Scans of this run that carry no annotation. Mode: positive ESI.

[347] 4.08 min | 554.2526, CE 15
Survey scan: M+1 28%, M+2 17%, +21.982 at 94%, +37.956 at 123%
• 104.107=0.69
• 429.239=0.34
• 499.220=1.00
• 500.211=0.11
• 500.223=0.23
• 501.220=0.14
• 518.230=0.51
• 536.240=0.48
• 537.244=0.15
• 554.251=0.83

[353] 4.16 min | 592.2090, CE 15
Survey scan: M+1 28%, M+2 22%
• 104.108=0.01
• 459.247=0.01
• 532.248=0.02
• 533.257=0.01
• 592.208=1.00

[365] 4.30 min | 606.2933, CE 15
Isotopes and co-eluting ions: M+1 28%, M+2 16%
• 104.107=1.00
• 266.999=0.15
• 355.066=0.16
• 355.073=0.17
• 547.219=0.98
• 547.230=0.38
• 548.216=0.14
• 548.227=0.25
• 549.227=0.18
• 606.292=0.73

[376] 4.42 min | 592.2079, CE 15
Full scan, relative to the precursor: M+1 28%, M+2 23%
• 532.244=0.01
• 592.208=1.00

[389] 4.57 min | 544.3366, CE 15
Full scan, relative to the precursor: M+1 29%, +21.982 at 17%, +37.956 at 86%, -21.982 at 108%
• 104.107=0.30
• 125.000=0.23
• 166.064=0.06
• 184.073=1.00
• 341.305=0.07
• 485.262=0.23
• 486.266=0.07
• 487.277=0.38
• 488.276=0.07
• 544.336=0.25

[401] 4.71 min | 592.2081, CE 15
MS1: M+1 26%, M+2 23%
• 104.108=0.01
• 149.111=0.01
• 417.250=0.01
• 417.259=0.01
• 459.244=0.01
• 475.226=0.01
• 528.447=0.01
• 532.285=0.01
• 533.260=0.01
• 592.208=1.00

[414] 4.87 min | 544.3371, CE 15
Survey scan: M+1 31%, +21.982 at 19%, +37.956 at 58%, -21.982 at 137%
• 104.107=0.26
• 124.999=0.19
• 146.981=0.03
• 184.073=1.00
• 185.077=0.05
• 361.271=0.04
• 485.258=0.08
• 487.277=0.14
• 526.332=0.05
• 544.334=0.18

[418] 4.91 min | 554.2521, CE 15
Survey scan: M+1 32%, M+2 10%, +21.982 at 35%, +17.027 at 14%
• 104.107=0.28
• 429.238=0.50
• 499.225=0.19
• 500.214=0.20
• 500.225=0.28
• 501.225=0.18
• 518.227=0.34
• 536.241=0.71
• 537.246=0.17
• 554.251=1.00

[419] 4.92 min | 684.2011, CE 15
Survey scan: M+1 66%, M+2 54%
• 147.066=0.28
• 207.033=0.37
• 221.085=0.49
• 267.000=0.43
• 281.050=0.32
• 341.017=1.00
• 342.020=0.32
• 355.068=0.43
• 429.087=0.58
• 430.089=0.26

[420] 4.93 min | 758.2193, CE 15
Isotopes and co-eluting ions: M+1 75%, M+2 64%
• 147.066=0.34
• 184.073=0.46
• 207.032=0.19
• 221.084=0.24
• 281.050=1.00
• 282.051=0.36
• 326.966=0.20
• 341.017=0.44
• 355.070=0.19
• 429.088=0.20

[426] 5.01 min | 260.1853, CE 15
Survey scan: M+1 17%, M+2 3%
• 125.069=0.82
• 157.100=1.00
• 183.093=0.93
• 199.145=0.80
• 218.110=0.80
• 233.132=0.87
• 234.184=1.00
• 242.135=0.87
• 244.159=0.84
• 245.163=0.82

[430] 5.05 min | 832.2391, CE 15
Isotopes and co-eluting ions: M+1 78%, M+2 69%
• 184.073=0.20
• 207.031=0.19
• 221.084=0.61
• 266.999=0.47
• 281.050=1.00
• 282.051=0.28
• 355.069=0.93
• 355.076=0.26
• 356.070=0.37
• 832.236=0.24

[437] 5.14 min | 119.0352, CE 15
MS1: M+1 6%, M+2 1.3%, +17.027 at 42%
• 103.056=1.00
• 119.036=0.87

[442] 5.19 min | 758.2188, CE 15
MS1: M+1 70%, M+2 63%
• 147.066=0.23
• 184.073=1.00
• 221.085=0.32
• 266.999=0.13
• 281.051=0.79
• 282.050=0.24
• 326.964=0.16
• 341.017=0.34
• 342.019=0.13
• 355.070=0.14

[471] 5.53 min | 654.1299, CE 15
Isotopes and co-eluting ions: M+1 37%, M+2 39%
• 501.135=0.18
• 502.137=0.05
• 559.143=0.15
• 560.149=0.34
• 561.150=0.11
• 618.156=0.08
• 619.162=0.66
• 620.165=0.26
• 621.169=0.04
• 654.130=1.00

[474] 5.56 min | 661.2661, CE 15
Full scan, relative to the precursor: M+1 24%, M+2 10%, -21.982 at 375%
• 188.092=0.11
• 286.986=0.10
• 302.964=0.33
• 383.140=0.09
• 439.203=0.09
• 481.207=0.45
• 482.211=0.11
• 495.263=0.26
• 580.306=0.09
• 661.264=1.00

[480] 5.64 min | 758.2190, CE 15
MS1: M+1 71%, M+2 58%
• 147.065=0.22
• 184.073=0.36
• 221.085=0.32
• 281.051=1.00
• 282.048=0.18
• 326.965=0.18
• 341.017=0.52
• 355.069=0.16
• 415.034=0.17
• 758.217=0.17

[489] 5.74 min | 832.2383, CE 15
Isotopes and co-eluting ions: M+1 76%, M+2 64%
• 147.066=0.25
• 221.084=0.61
• 266.999=0.31
• 281.051=0.95
• 282.050=0.23
• 341.016=0.45
• 355.068=1.00
• 356.069=0.42
• 357.068=0.24
• 832.232=0.20

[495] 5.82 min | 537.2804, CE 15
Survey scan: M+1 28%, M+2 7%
• 155.011=0.51
• 281.045=0.07
• 281.055=0.10
• 282.049=0.09
• 313.274=1.00
• 314.275=0.23
• 314.283=0.06
• 327.967=0.06
• 460.250=0.06
• 537.279=0.08

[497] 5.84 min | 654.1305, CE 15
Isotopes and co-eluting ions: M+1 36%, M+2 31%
• 500.126=0.05
• 501.135=0.18
• 559.142=0.17
• 560.149=0.28
• 561.155=0.08
• 618.153=0.07
• 619.160=0.64
• 620.154=0.07
• 620.166=0.19
• 654.130=1.00

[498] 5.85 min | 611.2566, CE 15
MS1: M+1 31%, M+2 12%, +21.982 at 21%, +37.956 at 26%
• 223.080=0.16
• 266.998=0.19
• 281.053=0.16
• 355.065=0.12
• 355.075=0.22
• 356.067=0.23
• 357.075=0.13
• 431.192=0.15
• 611.252=1.00
• 611.265=0.71

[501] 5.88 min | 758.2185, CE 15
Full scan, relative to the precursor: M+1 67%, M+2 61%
• 147.066=0.30
• 184.073=0.44
• 207.033=0.26
• 221.084=0.29
• 281.051=1.00
• 282.051=0.36
• 283.051=0.18
• 326.965=0.18
• 341.018=0.60
• 355.069=0.20

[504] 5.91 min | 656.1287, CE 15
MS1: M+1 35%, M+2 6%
• 501.136=0.09
• 502.140=0.12
• 559.140=0.09
• 560.146=0.19
• 561.155=0.09
• 562.153=0.08
• 619.160=0.33
• 620.166=0.33
• 621.173=0.13
• 656.129=1.00

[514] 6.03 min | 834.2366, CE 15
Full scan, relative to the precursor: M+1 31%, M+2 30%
• 147.065=0.27
• 221.084=0.53
• 266.999=0.47
• 281.051=1.00
• 283.044=0.27
• 327.964=0.18
• 341.018=0.22
• 355.067=0.78
• 356.072=0.58
• 357.067=0.26

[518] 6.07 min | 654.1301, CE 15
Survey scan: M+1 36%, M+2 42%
• 501.129=0.08
• 501.139=0.09
• 559.139=0.15
• 560.148=0.31
• 561.144=0.06
• 561.160=0.05
• 619.163=0.57
• 620.163=0.21
• 621.166=0.04
• 654.131=1.00

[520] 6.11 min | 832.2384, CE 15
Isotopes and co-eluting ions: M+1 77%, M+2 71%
• 147.065=0.14
• 221.085=0.50
• 267.002=0.15
• 281.050=0.55
• 282.053=0.12
• 341.019=0.28
• 355.070=1.00
• 356.071=0.27
• 357.068=0.17
• 400.983=0.12

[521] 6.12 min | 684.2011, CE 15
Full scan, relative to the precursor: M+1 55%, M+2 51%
• 147.066=0.22
• 221.084=0.46
• 266.999=0.28
• 281.052=0.30
• 341.017=1.00
• 343.013=0.13
• 355.068=0.24
• 400.982=0.22
• 429.087=0.37
• 684.200=0.27

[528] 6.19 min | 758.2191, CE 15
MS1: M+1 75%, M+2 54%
• 184.076=0.22
• 221.085=0.31
• 281.050=1.00
• 282.052=0.19
• 341.012=0.17
• 341.018=0.39
• 355.069=0.19
• 415.035=0.18
• 429.085=0.17
• 503.104=0.17

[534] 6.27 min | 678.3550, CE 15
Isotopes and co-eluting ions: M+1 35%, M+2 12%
• 184.073=0.03
• 302.967=0.06
• 492.339=0.03
• 495.264=0.04
• 501.177=0.18
• 501.193=0.04
• 569.800=0.03
• 607.387=0.03
• 619.167=0.06
• 678.357=1.00

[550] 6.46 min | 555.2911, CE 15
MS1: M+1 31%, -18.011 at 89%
• 137.046=0.06
• 155.011=0.07
• 159.028=1.00
• 291.070=0.61
• 311.031=0.12
• 313.274=0.08

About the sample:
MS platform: Waters SYNAPT G2-S
